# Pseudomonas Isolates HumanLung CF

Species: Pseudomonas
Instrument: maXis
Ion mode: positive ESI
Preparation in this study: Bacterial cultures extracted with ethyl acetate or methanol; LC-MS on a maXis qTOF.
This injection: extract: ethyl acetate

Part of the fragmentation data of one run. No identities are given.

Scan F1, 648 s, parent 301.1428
1. 299.143   81
2. 298.337   89
3. 296.001   66
4. 249.044   79
5. 243.114   94
6. 191.069   75
7. 184.888   100
8. 148.861   94
9. 146.061   75
10. 125.850   72
11. 97.896   92

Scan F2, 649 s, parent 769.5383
1. 767.556   14
2. 767.467   19
3. 766.659   14
4. 766.530   26
5. 766.462   18
6. 765.526   18
7. 703.492   13
8. 702.400   13
9. 617.490   14
10. 566.886   15
11. 498.901   30
12. 441.296   14
13. 430.915   25
14. 362.927   13
15. 353.161   14
16. 349.908   13
17. 257.103   16
18. 226.951   63
19. 198.974   26
20. 196.005   17
21. 195.003   100
22. 175.022   16
23. 158.964   41
24. 129.989   15
25. 110.080   16
26. 82.940   16
27. 61.085   14
28. 48.992   13

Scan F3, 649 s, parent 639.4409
1. 637.742   24
2. 637.372   25
3. 637.325   26
4. 636.553   25
5. 636.467   24
6. 636.417   29
7. 632.237   34
8. 617.403   25
9. 614.326   27
10. 593.603   28
11. 569.314   100
12. 565.738   27
13. 489.200   35
14. 444.165   27
15. 369.051   26
16. 368.871   25
17. 341.125   24
18. 311.290   25
19. 310.312   24
20. 287.148   25
21. 283.262   40
22. 272.207   36
23. 265.963   24
24. 247.828   28
25. 200.952   29
26. 199.095   29
27. 160.984   24
28. 135.002   25

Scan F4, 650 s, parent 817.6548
1. 816.061   21
2. 815.509   100
3. 815.341   9
4. 814.529   7
5. 814.279   9
6. 787.573   8
7. 761.500   7
8. 710.359   9
9. 655.316   8
10. 653.916   8
11. 610.926   11
12. 583.892   7
13. 495.305   9
14. 446.949   9
15. 400.233   9
16. 389.283   8
17. 374.013   8
18. 363.935   10
19. 362.918   8
20. 352.895   7
21. 345.009   7
22. 272.105   9
23. 270.974   9
24. 265.960   8
25. 226.950   23
26. 200.957   8
27. 162.134   8
28. 158.971   8

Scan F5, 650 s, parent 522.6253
1. 520.430   54
2. 519.439   60
3. 519.323   57
4. 518.353   79
5. 516.425   60
6. 507.032   72
7. 503.301   75
8. 490.292   52
9. 455.312   76
10. 452.121   60
11. 451.115   70
12. 440.170   100
13. 422.886   64
14. 404.327   55
15. 390.194   69
16. 386.243   57
17. 385.233   61
18. 359.221   54
19. 338.942   73
20. 315.343   55
21. 311.286   60
22. 288.184   54
23. 288.150   70
24. 209.038   64
25. 208.099   60
26. 207.970   52
27. 180.984   78
28. 102.128   79

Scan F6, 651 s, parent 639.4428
1. 637.437   87
2. 637.287   55
3. 636.572   48
4. 623.547   45
5. 610.702   52
6. 607.535   55
7. 602.860   57
8. 593.600   74
9. 579.525   46
10. 570.323   60
11. 569.320   100
12. 527.543   49
13. 459.269   46
14. 427.263   43
15. 408.241   46
16. 393.207   49
17. 310.346   63
18. 310.308   45
19. 309.117   71
20. 305.166   47
21. 303.074   47
22. 287.151   58
23. 244.130   52
24. 226.953   74
25. 219.083   43
26. 218.815   47
27. 158.966   64
28. 129.986   49

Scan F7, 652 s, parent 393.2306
1. 391.311   66
2. 391.256   90
3. 391.191   59
4. 391.154   66
5. 390.342   75
6. 388.957   81
7. 327.185   81
8. 325.198   76
9. 323.167   85
10. 265.966   71
11. 246.170   95
12. 235.097   71
13. 98.984   100

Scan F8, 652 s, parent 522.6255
1. 521.083   56
2. 519.364   54
3. 519.279   50
4. 519.118   59
5. 510.393   50
6. 503.292   50
7. 485.804   70
8. 464.352   66
9. 463.298   54
10. 455.261   59
11. 454.955   50
12. 427.255   59
13. 398.138   66
14. 397.312   56
15. 390.124   53
16. 388.845   100
17. 386.239   53
18. 363.172   53
19. 310.724   69
20. 283.264   76
21. 271.075   70
22. 270.332   51
23. 270.244   73
24. 200.951   53
25. 111.042   67

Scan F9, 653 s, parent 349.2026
1. 347.230   45
2. 347.166   75
3. 347.132   67
4. 347.081   39
5. 338.696   50
6. 331.311   45
7. 330.215   38
8. 315.141   70
9. 291.133   42
10. 264.136   47
11. 218.178   100
12. 207.973   72
13. 173.095   39
14. 170.155   55
15. 152.098   51
16. 142.126   66
17. 135.002   55
18. 129.986   49
19. 104.002   62

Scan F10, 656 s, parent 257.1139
1. 255.259   29
2. 255.185   21
3. 255.125   15
4. 240.167   23
5. 239.150   100
6. 213.012   16
7. 206.901   17
8. 201.005   17
9. 189.091   19
10. 185.119   16
11. 175.061   26
12. 160.036   22
13. 133.090   28
14. 121.030   20
15. 120.990   23
16. 108.090   20

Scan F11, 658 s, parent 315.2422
1. 313.205   100
2. 313.135   32
3. 313.082   32
4. 293.075   35
5. 283.171   45
6. 275.925   39
7. 273.199   27
8. 273.058   32
9. 253.127   36
10. 249.915   33
11. 248.875   40
12. 234.068   30
13. 231.085   31
14. 207.222   30
15. 198.954   42
16. 188.066   23
17. 184.886   37
18. 178.833   42
19. 170.028   29
20. 168.078   32
21. 167.212   43
22. 166.857   30
23. 151.941   42

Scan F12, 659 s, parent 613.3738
1. 611.384   53
2. 611.332   100
3. 610.445   35
4. 610.329   36
5. 609.837   33
6. 609.749   34
7. 608.781   31
8. 593.358   33
9. 481.263   36
10. 475.099   32
11. 474.942   33
12. 441.299   33
13. 393.223   36
14. 362.908   34
15. 355.273   30
16. 339.162   35
17. 309.985   32
18. 305.872   50
19. 270.974   71
20. 259.075   36
21. 247.205   32
22. 241.112   34
23. 219.924   38
24. 209.044   37
25. 199.123   35
26. 142.938   31
27. 142.159   31
28. 127.113   36

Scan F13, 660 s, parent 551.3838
1. 549.836   39
2. 549.480   38
3. 549.334   38
4. 540.342   30
5. 527.680   40
6. 521.214   43
7. 520.815   38
8. 517.370   34
9. 504.267   30
10. 501.447   41
11. 483.266   32
12. 481.259   100
13. 470.171   46
14. 469.210   58
15. 441.293   33
16. 431.125   42
17. 381.231   33
18. 365.276   32
19. 352.394   33
20. 335.194   34
21. 288.194   31
22. 215.085   34
23. 200.106   41
24. 199.089   34
25. 158.208   30
26. 156.036   31
27. 130.159   35
28. 129.986   33

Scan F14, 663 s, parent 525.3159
1. 523.602   48
2. 523.354   6
3. 523.263   6
4. 522.595   100
5. 522.420   5
6. 506.979   4
7. 506.518   5
8. 479.223   5
9. 455.878   5
10. 455.377   5
11. 455.314   12
12. 423.206   5
13. 414.885   7
14. 412.959   4
15. 388.335   5
16. 382.332   5
17. 379.303   5
18. 371.160   6
19. 364.985   4
20. 313.082   4
21. 280.142   5
22. 271.285   5
23. 267.257   5
24. 253.821   8
25. 147.114   6
26. 138.117   5
27. 109.077   5
28. 108.075   5

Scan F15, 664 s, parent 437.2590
1. 435.208   58
2. 434.287   54
3. 383.461   69
4. 380.389   63
5. 368.994   100
6. 348.199   60
7. 347.149   85
8. 304.975   99
9. 301.072   78
10. 300.972   74
11. 266.970   55
12. 226.960   77
13. 217.103   68
14. 202.991   58
15. 149.032   86
16. 124.899   69

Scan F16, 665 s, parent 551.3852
1. 549.355   28
2. 548.378   29
3. 532.395   30
4. 481.263   100
5. 479.262   31
6. 466.358   30
7. 383.223   39
8. 371.099   30
9. 349.176   45
10. 305.146   34
11. 299.363   34
12. 298.350   37
13. 295.194   32
14. 293.126   28
15. 287.144   32
16. 283.274   33
17. 278.991   28
18. 268.328   28
19. 252.156   28
20. 243.115   35
21. 227.128   37
22. 226.951   37
23. 215.088   31
24. 133.084   35
25. 129.987   33
26. 127.036   35
27. 122.096   89
28. 111.041   30

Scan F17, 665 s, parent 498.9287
1. 497.235   7
2. 496.834   6
3. 481.368   6
4. 468.284   9
5. 463.278   10
6. 457.316   11
7. 456.312   16
8. 455.315   41
9. 443.290   6
10. 438.206   9
11. 430.915   6
12. 427.161   6
13. 362.929   8
14. 319.131   6
15. 317.123   6
16. 315.182   7
17. 295.112   6
18. 294.933   6
19. 292.963   7
20. 276.130   6
21. 226.951   100
22. 221.100   7
23. 197.973   7
24. 195.075   9
25. 175.012   6
26. 170.945   6
27. 158.964   6
28. 108.083   6

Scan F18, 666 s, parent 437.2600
1. 435.227   100
2. 423.848   55
3. 406.222   45
4. 401.651   38
5. 396.199   52
6. 390.230   47
7. 353.137   36
8. 309.806   41
9. 285.095   49
10. 216.927   97
11. 191.086   36
12. 185.081   48
13. 184.886   43
14. 74.952   43

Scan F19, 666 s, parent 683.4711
1. 681.549   60
2. 681.356   59
3. 679.908   52
4. 679.524   63
5. 679.462   53
6. 664.460   53
7. 659.055   57
8. 647.390   51
9. 620.520   54
10. 614.344   58
11. 613.336   88
12. 599.325   57
13. 597.859   52
14. 595.691   53
15. 459.231   48
16. 455.032   51
17. 435.221   52
18. 389.401   55
19. 311.286   48
20. 310.104   60
21. 274.242   49
22. 227.962   49
23. 155.069   100
24. 148.035   60
25. 147.124   58
26. 135.002   59
27. 129.991   57
28. 107.080   57

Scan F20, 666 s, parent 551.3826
1. 549.398   54
2. 549.297   37
3. 548.862   37
4. 548.359   33
5. 548.317   33
6. 547.474   33
7. 513.373   40
8. 506.365   33
9. 493.319   39
10. 482.267   31
11. 481.254   100
12. 461.989   31
13. 431.906   31
14. 423.193   33
15. 393.302   33
16. 343.009   31
17. 298.340   67
18. 296.255   39
19. 214.132   47
20. 210.116   40
21. 199.092   40
22. 193.082   36
23. 158.962   38
24. 135.006   33
25. 130.914   32
26. 129.988   45
27. 122.098   86
28. 112.049   41

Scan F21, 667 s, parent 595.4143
1. 593.445   54
2. 554.868   62
3. 530.760   57
4. 526.242   59
5. 525.283   100
6. 509.269   56
7. 460.920   56
8. 456.331   59
9. 453.370   53
10. 311.303   49
11. 311.159   52
12. 310.310   69
13. 290.160   74
14. 275.106   51
15. 270.283   48
16. 261.118   48
17. 256.984   51
18. 252.877   54
19. 245.138   49
20. 243.124   53
21. 237.977   52
22. 229.105   61
23. 226.951   75
24. 210.124   71
25. 177.113   56
26. 176.071   54
27. 147.078   49
28. 129.985   64

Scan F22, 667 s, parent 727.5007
1. 725.475   50
2. 725.229   21
3. 722.942   23
4. 690.234   25
5. 687.438   30
6. 686.436   70
7. 685.435   100
8. 684.361   21
9. 653.427   23
10. 574.907   22
11. 564.510   36
12. 563.501   39
13. 526.803   23
14. 479.240   21
15. 456.848   36
16. 455.318   21
17. 426.909   26
18. 413.269   22
19. 377.144   21
20. 359.210   25
21. 331.221   26
22. 320.860   22
23. 300.182   21
24. 248.207   22
25. 226.987   21
26. 164.007   32
27. 158.966   41
28. 120.965   61

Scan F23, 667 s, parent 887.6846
1. 885.680   23
2. 885.596   8
3. 884.543   12
4. 815.535   8
5. 809.562   8
6. 760.475   8
7. 759.404   8
8. 748.505   12
9. 732.459   8
10. 584.007   8
11. 469.306   9
12. 456.314   28
13. 455.313   100
14. 442.305   11
15. 430.947   7
16. 415.229   7
17. 403.068   9
18. 371.309   9
19. 339.052   9
20. 336.915   9
21. 315.166   9
22. 307.956   8
23. 265.973   8
24. 226.950   21
25. 209.044   10
26. 198.971   8
27. 181.000   8
28. 93.100   13

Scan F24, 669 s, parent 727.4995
1. 725.516   20
2. 725.457   15
3. 723.564   15
4. 723.520   14
5. 700.007   17
6. 686.439   25
7. 685.436   100
8. 594.226   15
9. 589.518   22
10. 584.902   14
11. 563.526   15
12. 563.379   14
13. 554.985   17
14. 529.474   17
15. 508.911   21
16. 481.263   14
17. 469.314   14
18. 430.944   14
19. 385.180   17
20. 299.200   13
21. 294.936   25
22. 265.970   15
23. 251.269   16
24. 247.223   14
25. 226.949   31
26. 216.923   14
27. 164.008   14
28. 158.968   14

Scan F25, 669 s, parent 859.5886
1. 857.627   36
2. 857.536   38
3. 856.632   38
4. 793.491   44
5. 792.495   60
6. 791.481   100
7. 772.504   44
8. 683.904   35
9. 668.872   33
10. 657.365   34
11. 601.162   34
12. 498.898   45
13. 456.817   34
14. 455.305   69
15. 443.304   49
16. 442.284   32
17. 441.292   68
18. 425.255   35
19. 401.922   36
20. 362.930   33
21. 337.932   32
22. 336.945   35
23. 265.962   33
24. 260.245   36
25. 226.950   47
26. 198.967   61
27. 158.963   45
28. 102.978   36

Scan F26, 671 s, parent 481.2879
1. 479.654   23
2. 479.258   29
3. 479.226   20
4. 478.757   30
5. 478.326   22
6. 478.282   21
7. 467.243   22
8. 467.010   21
9. 463.393   25
10. 463.085   20
11. 447.290   30
12. 441.298   100
13. 434.349   27
14. 394.478   21
15. 390.148   24
16. 357.222   23
17. 343.097   25
18. 331.127   28
19. 319.152   24
20. 318.151   22
21. 315.173   22
22. 270.277   20
23. 268.790   22
24. 232.973   22
25. 175.931   27
26. 149.024   51
27. 144.071   34
28. 117.044   30

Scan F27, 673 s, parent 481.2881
1. 479.353   17
2. 479.236   36
3. 478.291   17
4. 474.292   18
5. 468.861   17
6. 446.272   25
7. 443.331   22
8. 443.300   16
9. 442.296   47
10. 441.298   100
11. 433.326   17
12. 409.432   24
13. 401.336   18
14. 391.142   15
15. 371.148   17
16. 343.912   17
17. 343.130   17
18. 340.152   18
19. 275.922   21
20. 273.100   16
21. 270.286   19
22. 234.034   20
23. 226.944   19
24. 171.010   18
25. 158.968   23
26. 154.148   26
27. 151.965   18

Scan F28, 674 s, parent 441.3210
1. 439.372   38
2. 439.351   46
3. 439.237   100
4. 439.197   88
5. 438.241   49
6. 437.219   57
7. 434.212   46
8. 425.870   48
9. 372.159   37
10. 355.697   45
11. 337.040   58
12. 315.152   45
13. 309.271   44
14. 305.966   56
15. 304.971   39
16. 291.228   49
17. 263.051   58
18. 244.142   51
19. 243.124   52
20. 226.945   46
21. 189.010   46
22. 155.071   45

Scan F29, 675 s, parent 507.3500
1. 505.810   25
2. 505.514   41
3. 505.188   21
4. 504.511   100
5. 504.433   20
6. 496.306   21
7. 474.288   20
8. 469.330   16
9. 468.314   17
10. 441.306   16
11. 441.276   20
12. 440.959   19
13. 438.239   22
14. 437.240   28
15. 421.241   22
16. 403.344   17
17. 392.970   18
18. 381.188   18
19. 375.931   17
20. 306.906   17
21. 300.965   18
22. 289.107   17
23. 271.049   20
24. 267.250   17
25. 241.074   17
26. 228.202   18
27. 165.007   20
28. 62.081   17

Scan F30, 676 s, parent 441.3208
1. 439.469   33
2. 439.296   35
3. 439.243   50
4. 439.205   41
5. 438.793   31
6. 438.235   48
7. 423.431   32
8. 421.390   33
9. 410.266   32
10. 401.946   39
11. 399.241   100
12. 398.420   32
13. 380.210   40
14. 371.160   36
15. 347.219   44
16. 330.837   36
17. 315.159   31
18. 311.166   32
19. 309.284   37
20. 309.236   33
21. 303.944   45
22. 284.914   34
23. 271.078   45
24. 259.110   31
25. 191.160   30
26. 173.076   30
